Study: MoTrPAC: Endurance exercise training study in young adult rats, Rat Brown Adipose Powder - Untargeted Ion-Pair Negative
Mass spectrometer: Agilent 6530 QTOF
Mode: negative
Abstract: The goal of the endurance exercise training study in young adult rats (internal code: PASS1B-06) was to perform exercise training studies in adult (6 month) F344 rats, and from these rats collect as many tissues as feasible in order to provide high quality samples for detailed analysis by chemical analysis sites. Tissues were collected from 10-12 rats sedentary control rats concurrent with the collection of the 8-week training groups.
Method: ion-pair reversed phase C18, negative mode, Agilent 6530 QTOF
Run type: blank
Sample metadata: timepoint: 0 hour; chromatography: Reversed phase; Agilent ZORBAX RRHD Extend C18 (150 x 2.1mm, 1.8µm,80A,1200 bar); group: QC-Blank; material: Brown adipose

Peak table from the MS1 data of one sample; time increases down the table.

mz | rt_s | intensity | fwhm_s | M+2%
788.047 | 837 | 1.9e3 | 11 | -
717.019 | 837 | 1.9e3 | 10 | -
955.045 | 837 | 1.7e3 | 13 | -
837.037 | 837 | 1.5e3 | 10 | -
131.944 | 837 | 1.5e3 | 17 | -
866.063 | 837 | 1.3e3 | 14 | -
929.034 | 837 | 1.3e3 | 12 | -
957.039 | 837 | 1.3e3 | 9 | -
714.023 | 838 | 1.5e3 | 7 | -
557.319 | 838 | 1.4e3 | 23 | -
669.014 | 839 | 2.2e3 | 9 | -
468.284 | 839 | 2.0e3 | 15 | -
1045.043 | 839 | 2.0e3 | 12 | -
1027.046 | 839 | 1.7e3 | 15 | -
965.038 | 839 | 1.4e3 | 5 | -
1041.048 | 839 | 1.4e3 | 11 | -
1116.064 | 839 | 1.3e3 | 5 | -
896.985 | 839 | 1.3e3 | 12 | -
949.041 | 839 | 1.2e3 | 16 | -
1143.055 | 840 | 2.1e3 | 17 | -
1165.061 | 840 | 2.1e3 | 14 | -
1029.043 | 840 | 2.0e3 | 10 | -
911.005 | 840 | 2.0e3 | 13 | -
546.262 | 840 | 2.0e3 | 8 | -
985.019 | 840 | 1.9e3 | 15 | -
1085.053 | 840 | 1.8e3 | 12 | -
829.035 | 840 | 1.6e3 | 10 | -
1009.031 | 840 | 1.6e3 | 10 | -
991.035 | 840 | 1.5e3 | 12 | -
776.041 | 840 | 1.5e3 | 4 | -
647.025 | 840 | 1.5e3 | 7 | -
961.047 | 840 | 1.4e3 | 8 | -
728.034 | 840 | 1.4e3 | 8 | -
1198.060 | 840 | 1.2e3 | 5 | -
914.051 | 840 | 1.2e3 | 7 | -
484.276 | 841 | 3.1e3 | 13 | -
401.336 | 841 | 2.8e3 | 8 | -
1039.228 | 841 | 2.3e3 | 15 | -
1151.053 | 841 | 2.1e3 | 13 | -
1069.050 | 841 | 2.1e3 | 13 | 92
1187.061 | 841 | 2.0e3 | 15 | -
1099.051 | 841 | 2.0e3 | 19 | -
995.043 | 841 | 2.0e3 | 16 | -
1023.041 | 841 | 1.9e3 | 15 | -
1091.047 | 841 | 1.9e3 | 17 | -
1049.045 | 841 | 1.9e3 | 8 | 94
1031.048 | 841 | 1.8e3 | 8 | -
970.063 | 841 | 1.3e3 | 18 | -
1054.060 | 841 | 1.3e3 | 6 | -
909.034 | 841 | 1.2e3 | 17 | -
1161.054 | 842 | 2.6e3 | 15 | 83
1121.055 | 842 | 2.5e3 | 16 | -
1145.055 | 842 | 2.4e3 | 17 | -
1113.052 | 842 | 2.2e3 | 13 | -
1063.048 | 842 | 2.2e3 | 20 | -
1013.039 | 842 | 2.0e3 | 10 | -
1191.061 | 842 | 2.0e3 | 15 | -
1017.049 | 842 | 1.8e3 | 17 | -
1011.040 | 842 | 1.7e3 | 18 | -
1108.067 | 842 | 1.6e3 | 7 | -
1062.059 | 842 | 1.6e3 | 8 | -
975.034 | 842 | 1.6e3 | 7 | -
1080.060 | 842 | 1.5e3 | 7 | -
1132.065 | 842 | 1.4e3 | 6 | -
467.286 | 843 | 2.7e3 | 27 | -
1095.050 | 843 | 2.6e3 | 14 | -
1155.056 | 843 | 2.3e3 | 13 | -
1073.048 | 843 | 2.2e3 | 15 | -
1147.054 | 843 | 2.2e3 | 16 | -
1167.052 | 843 | 2.2e3 | 17 | -
1109.040 | 843 | 2.2e3 | 13 | -
1193.056 | 843 | 2.2e3 | 16 | -
1153.055 | 843 | 2.1e3 | 6 | -
1177.063 | 843 | 2.1e3 | 10 | -
954.047 | 843 | 2.0e3 | 16 | -
919.029 | 843 | 1.9e3 | 24 | -
1159.057 | 843 | 1.9e3 | 19 | -
1170.069 | 843 | 1.6e3 | 11 | -
1142.064 | 843 | 1.6e3 | 11 | -
1120.056 | 843 | 1.6e3 | 7 | -
1004.043 | 843 | 1.6e3 | 7 | -
1158.067 | 843 | 1.5e3 | 7 | -
1019.046 | 843 | 1.4e3 | 17 | -
959.040 | 843 | 1.4e3 | 12 | -
1138.060 | 843 | 1.4e3 | 9 | -
963.039 | 843 | 1.4e3 | 10 | -
783.049 | 845 | 1.9e3 | 22 | -
1098.059 | 846 | 1.9e3 | 11 | -
1182.067 | 846 | 1.6e3 | 10 | -
1046.061 | 846 | 1.3e3 | 8 | -
932.044 | 846 | 1.2e3 | 7 | -
1099.000 | 847 | 2.5e3 | 34 | -
1026.998 | 847 | 2.5e3 | 23 | -
958.997 | 847 | 1.6e3 | 32 | -
1145.002 | 848 | 2.9e3 | 29 | -
1179.001 | 848 | 2.9e3 | 32 | -
1096.991 | 848 | 2.8e3 | 16 | -
940.993 | 848 | 1.6e3 | 24 | -
962.015 | 848 | 1.5e3 | 6 | -
906.013 | 848 | 1.3e3 | 8 | -
882.987 | 848 | 1.2e3 | 6 | -
1170.994 | 849 | 3.2e3 | 20 | -
1161.000 | 849 | 3.1e3 | 24 | -
1072.998 | 849 | 3.0e3 | 28 | -
1088.989 | 849 | 3.0e3 | 30 | -
1152.999 | 849 | 2.9e3 | 31 | -
449.314 | 849 | 2.5e3 | 5 | -
1062.994 | 849 | 2.5e3 | 19 | -
1058.018 | 849 | 1.6e3 | 6 | -
826.988 | 849 | 1.2e3 | 20 | -
1154.998 | 850 | 3.0e3 | 20 | -
1064.992 | 850 | 3.0e3 | 30 | -
1083.004 | 850 | 2.9e3 | 21 | -
1101.000 | 850 | 2.7e3 | 29 | -
1185.007 | 850 | 2.6e3 | 7 | -
1048.997 | 850 | 2.5e3 | 31 | -
1034.998 | 850 | 2.5e3 | 31 | -
1043.007 | 850 | 2.3e3 | 9 | -
1012.998 | 850 | 2.3e3 | 8 | -
62.985 | 850 | 1.9e3 | 42 | -
1042.992 | 851 | 2.8e3 | 25 | -
1177.000 | 851 | 2.6e3 | 30 | -
1012.988 | 851 | 2.5e3 | 24 | -
1036.993 | 851 | 2.5e3 | 23 | -
1011.003 | 851 | 2.3e3 | 9 | -
924.985 | 851 | 1.5e3 | 5 | -
920.997 | 851 | 1.3e3 | 10 | -
1151.856 | 851 | 1.2e3 | 19 | -
1149.004 | 852 | 3.2e3 | 28 | -
1133.001 | 852 | 3.0e3 | 32 | -
1163.004 | 852 | 3.0e3 | 29 | -
1183.005 | 852 | 2.9e3 | 33 | -
1006.995 | 852 | 2.8e3 | 27 | -
1054.996 | 852 | 2.7e3 | 31 | 96
467.265 | 852 | 2.7e3 | 16 | -
496.289 | 852 | 2.7e3 | 19 | -
1179.014 | 852 | 2.7e3 | 26 | -
1018.997 | 852 | 2.5e3 | 31 | -
1080.980 | 852 | 2.4e3 | 9 | -
992.989 | 852 | 2.3e3 | 29 | -
954.209 | 852 | 2.3e3 | 19 | -
1002.996 | 852 | 2.3e3 | 30 | -
825.985 | 852 | 2.1e3 | 23 | -
1046.009 | 852 | 2.1e3 | 12 | -
998.994 | 852 | 2.0e3 | 10 | -
994.993 | 852 | 2.0e3 | 35 | -
966.992 | 852 | 1.8e3 | 31 | -
932.983 | 852 | 1.6e3 | 17 | -
940.982 | 852 | 1.6e3 | 10 | -
295.122 | 852 | 1.4e3 | 9 | -
871.994 | 852 | 1.2e3 | 12 | -
1114.997 | 853 | 3.0e3 | 25 | -
1134.999 | 853 | 3.0e3 | 32 | -
1181.002 | 853 | 2.9e3 | 33 | -
1138.999 | 853 | 2.8e3 | 27 | -
1070.995 | 853 | 2.8e3 | 34 | -
1175.000 | 853 | 2.8e3 | 32 | -
1086.999 | 853 | 2.7e3 | 28 | -
1113.004 | 853 | 2.6e3 | 27 | -
996.992 | 853 | 2.5e3 | 27 | -
1032.994 | 853 | 2.4e3 | 25 | -
1030.995 | 853 | 2.3e3 | 33 | -
896.964 | 853 | 2.2e3 | 22 | -
910.968 | 853 | 2.2e3 | 33 | -
1000.017 | 853 | 1.9e3 | 12 | -
960.998 | 853 | 1.8e3 | 14 | -
1165.873 | 853 | 1.7e3 | 19 | -
811.972 | 853 | 1.7e3 | 17 | -
936.995 | 853 | 1.6e3 | 27 | -
930.991 | 853 | 1.6e3 | 25 | -
898.004 | 853 | 1.4e3 | 17 | -
878.987 | 853 | 1.2e3 | 20 | -
1114.011 | 854 | 3.4e3 | 30 | -
1104.996 | 854 | 3.3e3 | 27 | -
1169.001 | 854 | 3.0e3 | 32 | -
1110.999 | 854 | 2.9e3 | 25 | -
1140.994 | 854 | 2.9e3 | 24 | -
1066.993 | 854 | 2.8e3 | 29 | -
1132.015 | 854 | 2.6e3 | 37 | -
115.916 | 854 | 2.6e3 | 33 | -
1039.183 | 854 | 2.3e3 | 18 | -
1102.018 | 854 | 2.1e3 | 12 | -
1000.994 | 854 | 2.0e3 | 33 | -
974.009 | 854 | 1.9e3 | 13 | -
1017.005 | 854 | 1.9e3 | 11 | -
948.986 | 854 | 1.7e3 | 27 | -
834.006 | 854 | 1.6e3 | 28 | -
942.992 | 854 | 1.6e3 | 40 | -
950.010 | 854 | 1.5e3 | 8 | -
1151.863 | 854 | 1.3e3 | 12 | -
1184.997 | 855 | 3.0e3 | 24 | -
1050.993 | 855 | 3.0e3 | 27 | -
1193.002 | 855 | 2.9e3 | 19 | 92
1154.011 | 855 | 2.9e3 | 7 | -
1144.013 | 855 | 2.9e3 | 40 | -
1102.004 | 855 | 2.8e3 | 36 | -
283.124 | 855 | 2.6e3 | 9 | -
1028.992 | 855 | 2.4e3 | 29 | -
1018.010 | 855 | 2.3e3 | 28 | -
946.993 | 855 | 2.1e3 | 34 | -
